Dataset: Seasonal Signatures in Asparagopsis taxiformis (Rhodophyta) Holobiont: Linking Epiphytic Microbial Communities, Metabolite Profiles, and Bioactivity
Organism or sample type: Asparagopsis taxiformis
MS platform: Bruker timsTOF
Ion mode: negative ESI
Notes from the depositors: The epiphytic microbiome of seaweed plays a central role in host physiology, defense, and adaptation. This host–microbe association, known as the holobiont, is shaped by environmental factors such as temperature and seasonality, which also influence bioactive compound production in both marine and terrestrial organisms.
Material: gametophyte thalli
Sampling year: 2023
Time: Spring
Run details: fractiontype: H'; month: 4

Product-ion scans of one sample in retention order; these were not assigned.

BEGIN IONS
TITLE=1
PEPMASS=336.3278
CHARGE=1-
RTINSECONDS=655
259.0428 14
336.3287 100
END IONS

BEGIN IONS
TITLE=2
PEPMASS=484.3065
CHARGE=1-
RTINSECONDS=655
312.2932 100
END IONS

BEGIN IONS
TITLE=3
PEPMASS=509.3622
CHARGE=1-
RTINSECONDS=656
129.0554 70
363.1806 93
433.2612 100
END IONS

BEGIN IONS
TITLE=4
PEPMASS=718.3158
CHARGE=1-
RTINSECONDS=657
312.2650 2
312.2916 100
313.2957 19
314.2953 3
578.2729 3
END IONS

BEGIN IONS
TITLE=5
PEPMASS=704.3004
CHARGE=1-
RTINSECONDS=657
126.9079 9
312.2925 65
312.3224 9
462.3477 8
625.3473 8
641.5742 10
642.5767 100
642.6191 8
642.8567 10
643.1234 11
643.5794 59
644.5774 9
END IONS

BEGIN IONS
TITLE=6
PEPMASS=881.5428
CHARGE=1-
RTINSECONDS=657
253.0934 3
301.2181 100
302.2213 21
303.2244 2
537.3091 11
821.5209 2
822.5259 2
END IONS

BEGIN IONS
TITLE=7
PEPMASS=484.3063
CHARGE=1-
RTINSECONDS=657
126.9084 100
END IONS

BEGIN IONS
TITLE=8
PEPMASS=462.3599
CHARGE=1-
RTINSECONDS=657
112.0406 71
124.0383 22
166.0518 83
184.0631 69
462.3619 100
END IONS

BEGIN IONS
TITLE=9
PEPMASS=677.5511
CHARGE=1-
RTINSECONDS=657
126.9049 100
END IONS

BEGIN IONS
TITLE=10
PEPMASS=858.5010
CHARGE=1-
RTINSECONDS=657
117.0258 21
126.9053 76
172.8443 21
197.1181 23
216.8286 30
253.0925 23
255.2343 31
305.2156 40
306.2139 18
323.2115 19
323.2242 18
366.2644 20
491.3203 30
779.5427 53
797.5402 100
798.5516 55
799.5468 25
813.5515 23
858.5004 76
END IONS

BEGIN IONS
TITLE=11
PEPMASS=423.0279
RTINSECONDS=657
421.2742 100
END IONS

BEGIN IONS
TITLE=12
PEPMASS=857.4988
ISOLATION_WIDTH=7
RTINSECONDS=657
126.9059 11
214.8264 8
349.2446 6
797.5455 16
798.5446 14
857.5001 100
857.5652 27
858.4961 36
858.5420 17
858.5685 18
859.5021 33
860.4988 17
1358.5939 6
1386.7477 7
END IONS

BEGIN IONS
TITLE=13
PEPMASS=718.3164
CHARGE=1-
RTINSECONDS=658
312.2912 100
313.2946 19
578.2687 3
716.5967 2
END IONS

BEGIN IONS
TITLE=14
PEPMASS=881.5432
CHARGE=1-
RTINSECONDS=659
126.9055 4
253.0938 3
301.2179 100
302.2220 23
303.2242 3
537.3060 9
538.3119 4
821.5259 3
END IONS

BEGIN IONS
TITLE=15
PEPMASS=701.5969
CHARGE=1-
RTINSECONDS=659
227.1985 4
312.2928 15
313.2955 4
484.3044 3
496.2862 5
576.2538 4
612.1406 3
641.5740 100
642.5781 52
643.5761 12
END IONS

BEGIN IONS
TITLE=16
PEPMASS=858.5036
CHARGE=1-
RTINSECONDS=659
126.9056 100
199.1659 14
200.1761 14
214.8349 16
255.2339 58
305.2125 53
306.2171 22
796.5552 16
797.5394 38
798.5364 21
799.5500 16
813.5365 14
858.5031 48
END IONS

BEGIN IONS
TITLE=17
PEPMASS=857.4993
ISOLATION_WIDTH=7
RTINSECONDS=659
126.9054 37
216.8318 15
797.5398 29
798.5322 13
856.4814 12
857.5002 100
857.5334 13
857.5634 50
858.5031 66
858.5676 13
859.5005 66
860.4915 15
860.5032 14
1390.5767 12
1398.0605 13
1455.3131 16
END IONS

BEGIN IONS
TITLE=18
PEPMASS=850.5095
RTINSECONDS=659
126.9051 100
804.5004 4
805.5070 2
END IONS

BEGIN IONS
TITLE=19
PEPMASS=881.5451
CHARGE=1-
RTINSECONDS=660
126.9042 5
253.0932 2
301.2183 100
302.2213 18
537.3084 8
821.5190 3
END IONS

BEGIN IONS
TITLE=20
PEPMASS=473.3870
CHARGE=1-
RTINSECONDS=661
145.0687 3
219.0874 14
329.2821 3
387.2746 8
457.3564 11
458.3592 5
473.3848 100
END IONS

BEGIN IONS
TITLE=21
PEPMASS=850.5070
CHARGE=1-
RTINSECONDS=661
126.9052 100
804.5030 5
END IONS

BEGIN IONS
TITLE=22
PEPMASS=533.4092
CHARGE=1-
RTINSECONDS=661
473.3858 100
474.3889 40
475.3896 7
END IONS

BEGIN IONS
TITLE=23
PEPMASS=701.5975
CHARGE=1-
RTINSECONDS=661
227.2030 3
312.2919 23
313.2964 4
507.7443 4
516.2851 7
641.5752 100
642.5776 52
643.5734 14
699.4117 4
END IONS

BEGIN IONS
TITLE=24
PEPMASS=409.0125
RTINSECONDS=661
134.9582 34
389.2543 100
390.2589 84
407.2667 32
END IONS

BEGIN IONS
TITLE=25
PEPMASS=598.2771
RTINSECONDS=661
532.3794 4
533.3522 100
534.1160 5
534.3549 36
535.3543 20
596.5021 5
END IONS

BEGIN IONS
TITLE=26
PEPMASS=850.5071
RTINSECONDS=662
126.9053 100
804.4984 4
805.5044 4
END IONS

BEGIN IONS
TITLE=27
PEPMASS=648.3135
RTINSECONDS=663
305.1952 70
611.5070 100
END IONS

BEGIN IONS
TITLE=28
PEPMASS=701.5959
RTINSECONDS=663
126.9050 5
312.2934 25
313.2947 3
640.5448 3
641.5740 100
642.5762 47
643.5274 3
643.5815 10
END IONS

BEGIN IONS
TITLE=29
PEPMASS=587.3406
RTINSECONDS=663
112.9866 59
533.3546 100
534.3558 44
END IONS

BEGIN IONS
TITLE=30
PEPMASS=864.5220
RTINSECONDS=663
126.9054 100
301.2171 3
804.5039 2
805.5044 2
END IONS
